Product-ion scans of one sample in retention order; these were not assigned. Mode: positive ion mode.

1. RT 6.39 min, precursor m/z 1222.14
85.84 [5] / 151.94 [6] / 213.43 [6] / 278.98 [5] / 301.14 [100] / 302.14 [18] / 302.19 [6] / 308.25 [12] / 308.29 [7] / 347.15 [4] /
586.38 [5] / 640.65 [5] / 651.28 [6] / 851.17 [7] / 927.02 [5] / 943.97 [5] / 1029.78 [5] / 1103.46 [5] / 1115.59 [6] / 1115.73 [6] /
1134.47 [5] / 1213.34 [5]

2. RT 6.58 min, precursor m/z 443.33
121.06 [7] / 133.08 [18] / 177.12 [6] / 220.93 [6] / 245.40 [6] / 247.21 [6] / 253.16 [9] / 262.16 [7] / 269.09 [6] / 291.24 [11] /
306.91 [11] / 315.18 [10] / 316.17 [10] / 323.16 [6] / 331.22 [6] / 352.33 [6] / 364.85 [6] / 378.82 [8] / 441.21 [6] / 441.32 [22] /
443.19 [7] / 443.33 [100]

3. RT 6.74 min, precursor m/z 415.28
71.39 [19] / 109.67 [18] / 112.05 [18] / 221.14 [29] / 235.13 [21] / 252.91 [20] / 271.15 [19] / 295.20 [28] / 303.14 [21] / 314.89 [25] /
315.29 [21] / 330.93 [22] / 333.10 [23] / 347.31 [25] / 356.21 [18] / 371.21 [19] / 389.25 [25] / 398.31 [18] / 406.75 [23] / 413.09 [29] /
413.28 [34] / 415.28 [100]

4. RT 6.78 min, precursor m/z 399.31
397.29 [1] / 399.23 [1] / 399.31 [100]

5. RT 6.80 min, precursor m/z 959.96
290.07 [8] / 521.25 [7] / 544.87 [9] / 562.77 [9] / 578.84 [8] / 589.73 [7] / 677.71 [6] / 754.80 [7] / 827.55 [11] / 884.15 [7] /
897.25 [7] / 921.23 [7] / 955.47 [8] / 956.61 [7] / 957.98 [5] / 959.97 [100]

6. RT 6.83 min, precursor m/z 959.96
124.97 [6] / 185.62 [7] / 321.16 [6] / 333.20 [6] / 339.14 [6] / 350.89 [6] / 379.25 [6] / 486.86 [6] / 587.81 [8] / 648.24 [7] /
702.16 [6] / 815.66 [6] / 853.66 [6] / 871.33 [7] / 872.64 [7] / 876.28 [6] / 879.79 [7] / 895.74 [7] / 925.16 [6] / 957.81 [7] /
958.43 [6] / 959.97 [100]

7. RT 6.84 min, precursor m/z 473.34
97.03 [7] / 115.01 [8] / 147.08 [8] / 215.05 [7] / 253.05 [9] / 314.90 [9] / 315.12 [8] / 331.17 [10] / 336.92 [7] / 352.09 [8] /
378.32 [7] / 409.23 [9] / 414.23 [7] / 419.84 [8] / 429.23 [7] / 455.25 [8] / 470.20 [7] / 471.33 [5] / 473.34 [100]

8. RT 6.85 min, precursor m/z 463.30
171.06 [4] / 178.27 [3] / 195.18 [5] / 202.72 [4] / 239.18 [4] / 269.47 [4] / 275.20 [4] / 278.87 [4] / 283.20 [5] / 297.11 [3] /
301.21 [4] / 317.20 [4] / 327.23 [5] / 345.23 [10] / 369.23 [4] / 399.31 [8] / 401.85 [4] / 415.28 [6] / 433.29 [5] / 440.16 [4] /
461.27 [12] / 463.30 [100]

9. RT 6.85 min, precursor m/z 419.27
130.39 [4] / 133.09 [8] / 141.30 [4] / 175.06 [4] / 177.11 [4] / 199.09 [4] / 221.14 [5] / 231.15 [5] / 239.15 [14] / 240.92 [4] /
258.90 [4] / 266.89 [4] / 293.13 [5] / 306.17 [4] / 307.15 [5] / 308.26 [7] / 377.01 [4] / 377.31 [4] / 416.28 [4] / 417.28 [6] /
419.18 [4] / 419.28 [100]

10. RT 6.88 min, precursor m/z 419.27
193.07 [6] / 200.00 [6] / 204.06 [5] / 221.14 [6] / 230.15 [6] / 239.15 [43] / 245.13 [5] / 276.61 [7] / 276.95 [6] / 277.15 [6] /
281.12 [6] / 293.14 [6] / 294.13 [5] / 308.26 [6] / 353.55 [6] / 370.87 [5] / 377.15 [5] / 416.27 [8] / 417.09 [6] / 417.19 [6] /
417.28 [13] / 419.28 [100]

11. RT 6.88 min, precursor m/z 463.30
134.10 [5] / 155.84 [5] / 194.93 [5] / 222.18 [5] / 236.59 [5] / 257.18 [5] / 258.20 [5] / 266.29 [6] / 281.14 [5] / 313.15 [7] /
330.33 [5] / 345.23 [7] / 382.49 [5] / 392.82 [5] / 399.30 [6] / 415.28 [11] / 415.38 [5] / 420.25 [5] / 460.31 [5] / 461.28 [21] /
463.20 [5] / 463.30 [100]

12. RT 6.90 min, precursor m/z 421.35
113.13 [5] / 125.06 [3] / 133.09 [13] / 149.02 [5] / 205.31 [4] / 220.93 [4] / 221.14 [3] / 239.15 [39] / 240.15 [5] / 288.92 [4] /
293.13 [3] / 309.20 [3] / 309.44 [3] / 350.89 [4] / 368.70 [3] / 398.04 [3] / 400.17 [3] / 401.02 [4] / 419.18 [4] / 419.28 [100] /
421.28 [13] / 421.35 [16]

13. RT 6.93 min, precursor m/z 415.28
149.02 [3] / 153.89 [2] / 160.97 [2] / 225.02 [2] / 230.15 [3] / 267.45 [2] / 271.15 [3] / 283.19 [2] / 288.34 [2] / 300.64 [2] /
303.15 [2] / 332.33 [2] / 340.39 [2] / 350.90 [2] / 357.83 [2] / 369.19 [2] / 371.18 [2] / 373.15 [2] / 373.87 [2] / 412.31 [3] /
413.29 [13] / 415.28 [100]

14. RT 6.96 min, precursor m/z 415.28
49.81 [6] / 105.07 [6] / 177.11 [7] / 192.90 [7] / 230.16 [9] / 239.17 [7] / 254.94 [7] / 258.99 [10] / 271.75 [6] / 343.65 [6] /
355.19 [6] / 372.83 [7] / 375.22 [7] / 383.58 [7] / 389.18 [7] / 391.10 [6] / 397.73 [7] / 412.31 [9] / 413.29 [12] / 413.32 [18] /
415.11 [7] / 415.28 [100]

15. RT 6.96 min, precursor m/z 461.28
92.00 [18] / 167.11 [20] / 189.04 [29] / 195.63 [17] / 233.08 [24] / 257.19 [35] / 275.19 [20] / 283.20 [34] / 290.60 [19] / 301.20 [39] /
302.20 [18] / 304.55 [21] / 319.21 [18] / 328.23 [22] / 352.17 [23] / 371.24 [18] / 374.26 [21] / 415.27 [66] / 458.30 [22] / 458.35 [19] /
459.30 [32] / 461.28 [100]

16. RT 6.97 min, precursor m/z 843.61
139.12 [8] / 148.04 [6] / 163.15 [9] / 226.95 [6] / 288.92 [7] / 292.80 [8] / 392.22 [12] / 399.31 [100] / 400.31 [19] / 401.31 [20] /
404.24 [7] / 422.24 [7] / 496.10 [8] / 499.26 [7] / 510.80 [7] / 517.78 [7] / 531.77 [7] / 560.89 [9] / 601.74 [7] / 673.76 [7] /
711.91 [7] / 794.76 [9]

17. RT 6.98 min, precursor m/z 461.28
177.04 [6] / 239.17 [12] / 257.17 [7] / 258.18 [6] / 275.20 [6] / 283.19 [14] / 284.19 [10] / 315.20 [6] / 320.21 [6] / 345.24 [9] /
372.88 [9] / 398.31 [8] / 401.07 [7] / 406.50 [6] / 415.27 [41] / 419.73 [6] / 433.28 [11] / 458.33 [17] / 459.31 [27] / 461.14 [8] /
461.21 [10] / 461.28 [100]

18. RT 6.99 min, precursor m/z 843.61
162.05 [7] / 181.13 [16] / 286.74 [6] / 357.95 [9] / 378.23 [7] / 399.31 [100] / 400.31 [36] / 401.31 [7] / 402.32 [7] / 432.22 [7] /
506.32 [8] / 539.07 [8] / 597.02 [8] / 662.24 [8] / 714.66 [7] / 743.70 [7] / 744.72 [8] / 758.18 [8] / 762.28 [8] / 769.80 [9] /
797.90 [7] / 808.02 [7]

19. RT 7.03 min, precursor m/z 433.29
125.13 [7] / 127.04 [6] / 157.09 [7] / 163.09 [7] / 165.10 [8] / 168.08 [7] / 216.82 [7] / 224.04 [7] / 226.95 [19] / 266.90 [8] /
271.16 [6] / 322.27 [7] / 350.63 [7] / 377.47 [9] / 385.91 [7] / 394.23 [7] / 401.32 [8] / 421.35 [11] / 430.24 [8] / 431.79 [8] /
432.96 [9] / 433.29 [100]

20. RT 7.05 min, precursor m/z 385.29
143.95 [3] / 160.37 [2] / 176.56 [2] / 195.12 [6] / 214.17 [2] / 219.12 [2] / 232.33 [2] / 237.15 [2] / 249.51 [2] / 262.22 [2] /
264.67 [2] / 269.61 [2] / 327.04 [3] / 338.02 [2] / 375.39 [2] / 377.32 [31] / 380.65 [2] / 383.28 [4] / 383.42 [2] / 385.18 [2] /
385.23 [4] / 385.29 [100]

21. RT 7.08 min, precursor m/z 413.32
47.00 [3] / 97.99 [3] / 157.10 [3] / 188.95 [3] / 231.09 [3] / 236.11 [4] / 246.67 [3] / 266.62 [4] / 271.16 [9] / 293.18 [3] /
332.87 [3] / 336.86 [3] / 342.86 [3] / 346.51 [3] / 349.19 [3] / 369.59 [4] / 374.20 [4] / 392.36 [3] / 392.88 [4] / 411.31 [47] /
413.28 [28] / 413.32 [100]

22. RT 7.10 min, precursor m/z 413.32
193.47 [3] / 196.89 [3] / 232.08 [2] / 233.40 [2] / 234.93 [2] / 239.15 [5] / 267.89 [2] / 270.53 [2] / 271.15 [6] / 276.93 [3] /
278.90 [2] / 296.34 [3] / 310.00 [2] / 328.97 [2] / 334.87 [2] / 368.89 [2] / 370.87 [2] / 385.88 [2] / 393.20 [2] / 410.96 [3] /
411.31 [35] / 413.32 [100]

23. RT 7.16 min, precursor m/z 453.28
50.08 [30] / 72.32 [24] / 111.12 [26] / 125.10 [23] / 137.09 [22] / 142.06 [25] / 179.12 [27] / 199.02 [29] / 221.19 [100] / 222.19 [66] /
270.21 [26] / 272.92 [26] / 282.15 [28] / 320.24 [25] / 325.93 [24] / 339.29 [25] / 374.91 [26] / 390.53 [31] / 411.16 [23] / 435.37 [32] /
453.24 [37] / 453.29 [40]

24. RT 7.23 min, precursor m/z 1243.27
77.48 [3] / 113.64 [5] / 148.56 [4] / 165.13 [4] / 196.09 [3] / 232.34 [4] / 279.54 [3] / 319.16 [4] / 322.27 [100] / 323.22 [4] /
323.27 [34] / 323.43 [4] / 324.28 [6] / 329.21 [4] / 810.75 [3] / 837.43 [5] / 943.99 [11] / 1103.47 [4] / 1165.76 [4] / 1175.04 [3] /
1209.95 [4] / 1210.65 [3]

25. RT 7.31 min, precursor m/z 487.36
207.12 [5] / 242.86 [7] / 259.14 [4] / 286.86 [5] / 295.01 [5] / 302.98 [5] / 322.28 [5] / 334.85 [5] / 340.15 [5] / 350.19 [6] /
406.05 [5] / 406.18 [7] / 407.17 [5] / 418.87 [4] / 424.25 [6] / 438.85 [7] / 461.37 [5] / 466.20 [6] / 485.19 [5] / 485.35 [10] /
487.36 [100]

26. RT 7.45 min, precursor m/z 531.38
112.81 [8] / 128.15 [11] / 235.14 [12] / 236.13 [12] / 241.07 [10] / 301.09 [9] / 343.22 [9] / 365.21 [9] / 396.17 [9] / 397.40 [9] /
404.86 [9] / 406.25 [9] / 431.90 [10] / 450.08 [9] / 455.25 [9] / 465.23 [11] / 471.28 [10] / 472.89 [9] / 511.01 [10] / 516.75 [9] /
528.30 [9] / 531.39 [100]

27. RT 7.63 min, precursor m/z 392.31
133.09 [7] / 149.03 [4] / 164.07 [4] / 177.12 [3] / 192.14 [4] / 195.12 [12] / 196.12 [5] / 221.18 [3] / 222.18 [3] / 250.18 [8] /
262.18 [100] / 263.18 [17] / 264.18 [4] / 374.30 [17] / 375.30 [5] / 377.33 [6] / 392.31 [97]

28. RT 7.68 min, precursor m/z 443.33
84.38 [11] / 151.10 [7] / 158.97 [8] / 179.18 [8] / 189.16 [9] / 255.20 [13] / 260.88 [7] / 292.28 [7] / 309.08 [7] / 423.35 [5] /
424.37 [9] / 427.34 [7] / 441.30 [6] / 441.36 [6] / 443.33 [100]

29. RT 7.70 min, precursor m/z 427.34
45.34 [7] / 157.10 [7] / 188.93 [8] / 191.18 [7] / 199.15 [10] / 205.88 [6] / 288.92 [17] / 290.95 [7] / 295.30 [7] / 311.30 [6] /
325.33 [7] / 334.00 [6] / 341.18 [8] / 350.84 [7] / 392.31 [7] / 404.15 [6] / 411.37 [7] / 424.30 [8] / 425.32 [7] / 425.35 [7] /
427.21 [7] / 427.34 [100]

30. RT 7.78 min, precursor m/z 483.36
139.04 [9] / 140.07 [7] / 165.85 [8] / 170.65 [7] / 171.02 [6] / 174.13 [6] / 179.00 [7] / 186.05 [7] / 187.02 [10] / 254.25 [6] /
278.89 [7] / 315.16 [9] / 349.39 [6] / 392.33 [8] / 417.81 [7] / 436.62 [9] / 441.31 [7] / 449.08 [8] / 465.33 [8] / 466.41 [8] /
481.27 [11] / 483.36 [100]

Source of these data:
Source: Cyanobacteria
MS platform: maXis
Preparation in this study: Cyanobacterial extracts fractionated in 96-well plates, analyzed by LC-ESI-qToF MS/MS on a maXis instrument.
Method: LC-ESI-qToF MS/MS, maXis
Data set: Cyanobacteria
